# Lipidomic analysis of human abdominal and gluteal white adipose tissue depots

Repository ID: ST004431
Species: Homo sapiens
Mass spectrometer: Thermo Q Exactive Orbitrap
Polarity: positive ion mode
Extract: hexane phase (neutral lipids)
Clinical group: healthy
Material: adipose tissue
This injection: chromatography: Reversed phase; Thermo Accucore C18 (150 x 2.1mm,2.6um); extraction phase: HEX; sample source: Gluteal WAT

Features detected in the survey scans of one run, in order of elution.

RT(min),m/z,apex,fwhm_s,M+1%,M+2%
11.55,491.3760,7.1e4,29,-,-
11.60,586.5059,1.8e5,19,-,-
11.60,762.6262,1.1e5,19,-,-
11.60,417.3467,9.0e4,142,-,-
11.60,349.0609,8.7e4,59,-,-
11.60,768.6364,7.4e4,21,-,-
11.60,544.4255,7.4e4,11,-,-
11.64,848.2740,8.0e5,11,86,63
11.64,340.3944,8.5e4,88,-,-
11.64,439.8731,7.2e4,16,-,-
11.64,259.1911,6.9e4,54,-,-
11.69,378.9013,7.0e4,21,-,-
11.69,561.1110,7.0e4,19,-,-
11.73,650.5374,2.4e5,35,-,-
11.73,676.5529,2.0e5,19,-,-
11.73,568.5792,1.7e5,11,-,-
11.73,618.5682,1.2e5,11,-,-
11.73,651.3370,6.6e4,30,-,-
11.73,546.4020,6.5e4,22,-,-
11.73,259.9163,6.5e4,13,-,-
11.78,582.5947,1.8e6,16,40,8
11.78,575.4917,3.9e5,11,-,-
11.78,300.8959,2.2e5,686,-,-
11.78,655.4936,1.5e5,32,-,-
11.78,725.5208,8.1e4,11,-,-
11.78,427.8475,8.1e4,70,-,-
11.78,454.2939,7.8e4,35,-,-
11.78,453.8629,7.8e4,51,-,-
11.78,341.2693,6.6e4,30,-,-
11.82,424.2036,7.3e4,62,-,-
11.82,916.7973,6.6e4,16,-,-
11.87,358.2017,2.5e5,317,-,-
11.87,394.3025,1.4e5,174,-,-
11.87,436.8719,1.2e5,254,-,-
11.87,267.2325,9.1e4,102,-,-
11.87,411.1200,7.7e4,64,-,-
11.87,319.2850,7.6e4,53,-,-
11.87,456.1416,6.9e4,45,-,-
11.87,656.5506,6.5e4,16,-,-
11.87,888.7656,6.2e4,13,-,-
11.91,670.5629,2.4e5,91,44,-
11.91,675.5173,1.5e5,21,-,-
11.91,385.1549,7.5e4,54,-,-
11.91,257.1001,7.0e4,54,-,-
11.95,660.5578,9.8e5,19,43,13
11.95,384.2083,7.4e5,180,-,-
11.95,665.5134,6.3e5,19,42,-
11.95,639.4974,4.8e5,13,-,-
11.95,702.5672,2.4e5,11,-,-
11.95,422.3271,1.3e5,174,-,-
11.95,411.1730,8.7e4,153,-,-
11.95,490.3758,8.5e4,80,-,-
11.95,766.6202,7.1e4,19,-,-
11.95,376.2705,6.4e4,64,-,-
11.95,301.2936,6.4e4,27,-,-
12.00,631.4710,1.4e6,11,38,-
12.00,612.5565,8.5e5,51,-,-
12.00,710.4743,8.1e5,11,46,-
12.00,634.5417,7.2e5,13,41,-
12.00,429.2410,7.1e5,177,-,-
12.00,339.2898,6.2e5,29,23,-
12.00,659.5053,4.5e5,11,-,-
12.00,623.3698,3.7e5,11,-,-
12.00,682.4882,3.0e5,19,-,-
12.00,676.5294,2.8e5,11,-,-
12.00,285.2429,2.4e5,21,-,-
12.00,938.7677,1.2e5,11,-,-
12.00,722.5945,1.0e5,83,-,-
12.00,408.2313,9.9e4,147,-,-
12.00,711.5978,7.7e4,27,-,-
12.04,605.4555,1.2e6,13,41,-
12.04,311.2583,4.8e5,16,20,-
12.04,549.4887,4.7e5,16,33,-
12.04,633.4900,4.4e5,13,-,-
12.04,744.1712,3.7e5,16,68,55
12.04,657.4681,3.4e5,11,-,-
12.04,696.5778,1.6e5,56,-,-
12.04,674.4593,1.3e5,11,-,-
12.04,702.5372,1.2e5,89,-,-
12.04,696.6498,9.3e4,11,-,-
12.04,337.2357,8.1e4,80,-,-
12.04,328.3581,7.9e4,91,-,-
12.04,432.3331,7.4e4,86,-,-
12.09,563.4661,1.7e6,13,36,-
12.09,406.2809,7.2e5,298,-,-
12.13,558.5108,5.0e5,13,-,-
12.13,623.4537,8.1e4,29,-,-
12.13,535.4009,7.5e4,21,-,-
12.18,601.5234,6.4e5,27,32,-
12.18,385.2107,1.2e5,169,-,-
12.18,464.3749,1.1e5,112,-,-
12.18,414.1838,9.9e4,153,-,-
12.18,728.6049,9.8e4,11,-,-
12.18,682.3644,8.5e4,19,-,-
12.18,256.9626,7.7e4,91,-,-
12.18,577.4456,7.3e4,19,-,-
12.22,657.4872,1.5e6,11,43,-
12.22,664.5888,7.3e5,11,53,-
12.22,685.5206,4.3e5,11,44,-
12.22,619.5308,2.4e5,11,-,-
12.22,700.5763,1.5e5,40,-,-
12.22,689.5331,1.2e5,48,-,-
12.22,375.3224,1.1e5,118,-,-
12.22,261.1116,8.7e4,166,-,-
12.22,289.2744,7.5e4,43,-,-
12.27,436.3431,1.2e6,317,30,-
12.27,337.2741,5.6e5,16,25,-
12.27,564.4999,3.2e5,11,-,-
12.27,684.5789,1.8e5,53,-,-
12.27,558.4028,9.6e4,86,-,-
12.27,252.9977,8.4e4,11,-,-
12.31,631.4708,1.8e6,11,39,-
12.31,575.5047,6.7e5,13,40,-
12.31,605.4772,6.2e5,27,-,-
12.31,659.5058,5.8e5,11,-,-
12.31,683.4852,3.3e5,11,-,-
12.31,654.5484,2.9e5,16,-,-
12.31,574.5421,2.0e5,13,-,-
12.31,593.5150,2.0e5,29,-,-
12.31,314.2777,1.8e5,29,-,-
12.31,621.4507,1.7e5,51,-,-
12.31,407.2843,1.7e5,290,-,-
12.31,359.2055,7.9e4,37,-,-
12.31,429.2613,7.6e4,72,-,-
12.31,916.7975,7.2e4,13,-,-
12.35,707.5242,1.0e5,11,-,-
12.35,461.3650,9.5e4,139,-,-
12.35,364.3428,9.2e4,163,-,-
12.35,425.3663,7.3e4,21,-,-
12.35,457.2731,7.0e4,35,-,-
12.40,550.5573,6.8e5,11,-,-
12.40,671.4874,3.3e5,11,-,-
12.40,939.7640,3.1e5,13,-,-
12.40,934.8091,3.0e5,13,-,-
12.40,572.5410,2.6e5,11,-,-
12.40,469.3302,1.5e5,174,-,-
12.40,746.5650,7.7e4,24,-,-
12.40,505.3540,7.1e4,21,-,-
12.40,818.7246,6.7e4,56,-,-
12.44,577.4826,1.5e5,11,-,-
12.44,920.7563,1.1e5,19,-,-
12.49,545.5098,4.3e5,11,-,-
12.49,662.5737,2.6e5,13,-,-
12.49,908.7928,1.7e5,13,62,-
12.49,667.5313,1.5e5,16,-,-
12.53,654.5683,7.4e5,27,47,12
12.53,647.4662,6.4e5,21,39,-
12.53,699.5979,7.5e4,19,-,-
12.53,424.2035,6.8e4,13,-,-
12.58,551.5522,2.3e5,11,-,-
12.62,600.5216,1.2e6,16,-,-
12.62,605.4771,7.0e5,13,38,-
12.67,529.4630,5.0e5,13,-,-
12.67,597.4871,4.3e5,11,-,-
12.67,624.5580,4.0e5,13,53,-
12.67,629.5135,2.9e5,16,-,-
12.67,785.5699,1.1e5,19,-,-
12.67,426.8428,8.8e4,59,-,-
12.67,797.7439,6.8e4,21,-,-
12.67,888.7662,6.7e4,19,-,-
12.71,922.2927,5.5e5,11,79,78
12.71,769.5970,4.7e5,32,51,-
12.71,605.5861,2.2e5,11,-,-
12.71,452.2350,7.4e4,21,-,-
12.75,683.5235,1.3e6,19,42,10
12.75,673.4820,6.9e5,13,40,-
12.75,680.5828,6.2e5,16,44,-
12.75,738.6257,5.6e5,35,49,-
12.75,603.4975,5.1e5,13,-,-
12.75,743.5812,4.0e5,19,51,-
12.75,598.5420,3.7e5,16,-,-
12.75,699.4980,3.7e5,19,39,-
12.75,568.4289,3.6e5,13,-,-
12.75,706.5974,3.2e5,24,44,-
12.75,765.6450,3.1e5,37,-,-
12.75,759.5533,8.8e4,13,-,-
12.75,340.3945,7.2e4,48,-,-
12.80,717.5654,1.6e5,19,-,-
12.84,644.5628,5.1e5,16,46,-
12.84,795.6129,3.6e5,19,49,-
12.84,649.5181,3.3e5,13,45,-
12.84,712.6089,2.5e5,94,48,-
12.84,411.1199,9.1e4,56,-,-
12.84,665.4929,8.6e4,11,-,-
12.89,414.2706,1.1e6,180,16,-
12.89,335.1260,6.5e5,177,-,-
12.89,790.6572,4.8e5,21,58,-
12.89,577.4818,2.3e5,11,-,-
12.89,573.8514,1.5e5,325,-,-
12.89,702.5382,1.2e5,67,-,-
12.89,385.1548,1.1e5,64,-,-
12.89,333.3005,8.7e4,150,-,-
12.89,527.9065,7.9e4,37,-,-
12.89,711.5969,7.8e4,35,-,-
12.89,425.3666,7.5e4,16,-,-
12.89,391.1080,7.4e4,35,-,-
12.89,922.7718,6.9e4,24,-,-
12.93,704.5837,1.6e6,21,41,-
12.93,709.5403,6.9e5,21,47,-
12.93,764.6416,6.5e5,37,-,-
12.93,614.5365,4.5e5,13,33,-
12.93,714.5895,2.9e5,16,59,-
12.93,724.6096,2.1e5,580,-,-
12.93,619.4925,1.9e5,21,-,-
12.93,514.4108,1.2e5,155,-,-
12.93,726.5174,1.1e5,21,-,-
12.93,307.1908,9.1e4,174,-,-
12.93,722.5941,9.1e4,37,-,-
12.93,315.2537,9.0e4,24,-,-
12.93,792.7096,8.6e4,24,-,-
12.93,495.8352,8.6e4,48,-,-
12.93,427.8475,8.5e4,72,-,-
12.93,412.8542,8.4e4,54,-,-
12.93,377.3270,8.3e4,88,-,-
12.93,446.8887,8.2e4,24,-,-
12.93,514.3772,7.9e4,134,-,-
12.93,281.2118,7.1e4,43,-,-
12.93,362.2908,7.1e4,24,-,-
12.93,544.4253,6.5e4,35,-,-
12.98,419.3529,1.7e6,11,26,-
12.98,531.4788,1.6e6,11,37,-
12.98,562.5209,5.5e5,16,41,-
12.98,368.8834,1.9e5,319,-,-
12.98,618.5460,1.4e5,11,-,-
12.98,535.4738,1.4e5,16,-,-
12.98,372.1669,8.8e4,147,-,-
12.98,301.9010,8.6e4,22,-,-
12.98,454.8667,8.0e4,46,-,-
12.98,459.3033,8.0e4,77,-,-
12.98,532.3866,7.1e4,27,-,-
13.02,464.8956,1.0e5,161,-,-
13.02,455.3145,8.8e4,150,-,-
13.02,385.8738,7.6e4,53,-,-
13.02,307.8573,7.5e4,51,-,-
13.06,725.6130,1.0e5,142,-,-
13.06,349.0608,9.3e4,78,-,-
13.06,916.7982,8.1e4,32,-,-
13.11,591.3980,4.0e5,11,-,-
13.11,725.5144,2.0e5,27,-,-
13.11,732.6149,1.4e5,21,-,-
13.11,442.3025,1.1e5,171,-,-
13.11,308.2802,8.2e4,142,-,-
13.11,395.2892,7.7e4,24,-,-
13.11,328.3581,7.4e4,32,-,-
13.16,393.2992,5.3e5,177,-,-
13.16,317.1156,8.6e4,51,-,-
13.20,301.1417,8.3e5,177,19,-
13.20,430.2444,2.0e5,177,-,-
13.20,699.4975,1.9e5,13,-,-
13.20,336.1294,1.6e5,180,-,-
13.29,640.5534,3.4e5,43,42,-
13.29,646.5776,2.4e5,13,-,-
13.29,651.5336,2.1e5,13,-,-
13.29,645.5073,2.0e5,21,-,-
13.34,698.5939,3.1e5,27,45,-
13.34,703.5484,2.2e5,16,-,-
13.34,818.1899,2.1e5,13,74,-
13.34,392.2656,1.1e5,220,-,-
13.38,603.5363,1.1e6,13,44,-
13.38,666.6041,1.0e6,13,44,-
13.38,687.5355,9.7e5,11,41,-
13.38,749.5131,8.4e5,11,46,-
13.38,682.5787,6.1e5,11,-,-
13.38,711.5147,6.0e5,11,-,-
13.38,756.6112,5.0e5,13,-,-
13.38,621.5467,3.2e5,13,-,-
13.38,500.3959,9.8e4,249,-,-
13.42,352.2467,1.4e5,171,-,-
13.42,782.6508,1.2e5,32,-,-
13.42,573.4921,7.5e4,27,-,-
13.47,313.2741,1.5e6,16,20,-
13.47,633.5083,1.0e6,30,41,-
13.47,683.5002,5.7e5,11,-,-
13.47,666.5682,5.2e5,13,36,-
13.47,702.4898,3.6e5,11,-,-
13.47,649.4818,3.4e5,27,36,-
13.47,341.3056,3.0e5,417,-,-
13.47,690.6038,3.0e5,11,-,-
13.47,692.5837,2.5e5,19,-,-
13.47,697.5386,1.5e5,21,-,-
13.47,783.6122,1.3e5,16,-,-
13.47,743.5800,1.2e5,11,-,-
13.47,674.4128,1.2e5,265,-,-
13.47,266.1733,1.1e5,24,-,-
13.47,429.2615,1.1e5,16,-,-
13.47,798.6825,1.1e5,16,-,-
13.47,252.1892,1.0e5,238,-,-
13.47,809.6293,1.0e5,16,-,-
13.47,550.4182,9.6e4,40,-,-
13.47,268.1995,9.5e4,435,-,-
13.47,888.7664,8.5e4,38,-,-
13.47,376.2705,8.2e4,48,-,-
13.51,661.5206,1.7e6,11,38,-
13.51,685.4993,1.3e6,13,39,-
13.51,656.5644,1.0e6,11,43,-
13.51,703.5695,7.0e5,11,-,-
13.51,641.5896,5.6e5,16,-,-
13.51,595.5312,5.3e5,11,-,-
13.51,521.3827,3.5e5,180,30,-
13.51,671.5231,3.0e5,16,68,-
13.51,529.4629,2.4e5,19,-,-
13.51,493.3515,2.0e5,201,-,-
13.51,1007.7909,1.5e5,11,-,-
13.51,291.1958,1.0e5,265,-,-
13.56,416.3744,1.6e5,306,-,-
13.56,756.6380,1.4e5,19,-,-
13.56,259.1331,1.2e5,485,-,-
13.56,710.5933,1.1e5,19,-,-
13.56,860.5968,8.0e4,19,-,-
13.61,441.2987,3.7e5,180,-,-
13.61,551.5047,2.0e5,35,-,-
13.61,464.3748,1.1e5,113,-,-
13.61,642.5335,1.0e5,72,-,-
13.61,647.3850,7.9e4,22,-,-
13.65,586.5422,9.4e5,16,-,-
13.65,716.5830,3.7e5,16,47,-
13.65,607.4717,2.9e5,11,-,-
13.65,761.5673,1.3e5,11,-,-
13.69,811.6441,2.4e5,59,56,-
13.69,785.6272,1.8e5,59,-,-
13.74,996.3114,3.4e5,11,-,-
13.74,998.3105,2.8e5,11,-,-
13.74,690.5685,2.6e5,13,-,-
13.74,508.5100,2.2e5,11,-,-
13.74,411.1729,1.1e5,45,-,-
13.79,742.5985,1.3e6,11,55,14
13.79,272.2589,9.3e5,400,17,-
13.79,371.3163,9.1e5,285,-,-
13.79,378.2494,8.7e5,83,20,-
13.79,313.1439,8.7e5,449,-,-
13.79,411.3994,8.7e5,11,35,-
13.79,780.6723,7.0e5,13,48,28
13.79,419.3164,6.4e5,67,28,-
13.79,806.6880,6.0e5,19,56,-
13.79,428.4260,5.9e5,11,-,-
13.79,369.1257,5.3e5,400,-,-
13.79,300.2902,5.2e5,392,17,-
13.79,654.3330,4.8e5,59,35,-
13.79,752.6406,4.4e5,78,44,-
13.79,259.1546,4.3e5,83,-,-
13.79,904.8322,3.4e5,796,69,-
13.79,657.5863,2.4e5,13,-,-
13.79,630.6196,2.3e5,16,45,-
13.79,337.2741,1.8e5,13,-,-
13.79,804.6728,1.6e5,38,-,-
13.79,779.6601,1.6e5,107,-,-
13.79,433.3326,1.4e5,94,-,-
13.79,573.4919,1.3e5,13,-,-
13.79,879.7482,1.3e5,43,-,-
13.79,257.1904,1.3e5,142,-,-
13.79,459.3030,1.2e5,51,-,-
13.79,280.2357,1.0e5,190,-,-
13.79,315.2536,9.5e4,38,-,-
13.79,252.9976,9.1e4,13,-,-
13.83,327.0785,8.1e5,449,-,-
13.83,642.5683,5.5e5,13,45,-
13.83,626.5733,5.2e5,11,40,-
13.83,481.4741,4.7e5,11,-,-
13.83,343.2959,3.7e5,43,-,-
13.83,726.6251,3.1e5,37,45,-
13.83,403.2334,2.9e5,299,-,-
13.83,631.5288,2.2e5,16,-,-
13.83,850.7178,2.2e5,29,56,-
13.83,637.3062,2.1e5,51,-,-
13.83,725.5150,2.0e5,16,-,-
13.83,750.6259,1.8e5,193,55,-
13.83,901.8067,1.6e5,338,-,-
13.83,388.3430,1.2e5,214,-,-
13.83,288.2539,1.2e5,64,-,-
13.83,920.7565,1.1e5,40,-,-
13.83,725.6114,1.0e5,35,-,-
13.83,259.1909,9.4e4,16,-,-
13.87,792.6726,1.7e6,21,50,21
13.87,709.6182,1.3e6,19,-,-
13.87,646.6150,1.0e6,11,49,-
13.87,832.7042,5.5e5,16,53,-
13.87,709.5403,4.9e5,11,-,-
13.87,694.5990,4.4e5,19,-,-
13.87,735.5545,4.4e5,13,50,-
13.87,758.6290,2.4e5,11,-,-
13.87,876.7343,2.4e5,43,61,-
13.87,280.1629,2.0e5,373,-,-
13.87,820.7031,1.9e5,24,62,-
13.87,369.8885,1.7e5,330,-,-
13.87,824.7002,1.2e5,16,-,-
13.87,853.7303,9.7e4,32,-,-
13.92,600.5712,9.7e5,11,40,17
13.92,409.3319,2.6e5,16,-,-
13.92,837.6593,2.3e5,70,53,-
13.96,797.6278,1.0e6,19,56,18
13.96,813.6028,2.7e5,21,41,-
13.96,549.4882,2.0e5,29,-,-
13.96,605.5128,1.5e5,13,-,-
14.01,381.3004,1.8e5,27,-,-
14.01,269.2267,1.5e5,13,-,-
14.01,857.6846,1.2e5,11,-,-
14.05,766.6567,1.8e6,29,50,14
14.05,732.6145,1.6e6,29,50,-
14.05,771.6119,1.5e6,19,53,16
14.05,737.5703,1.0e6,27,44,13
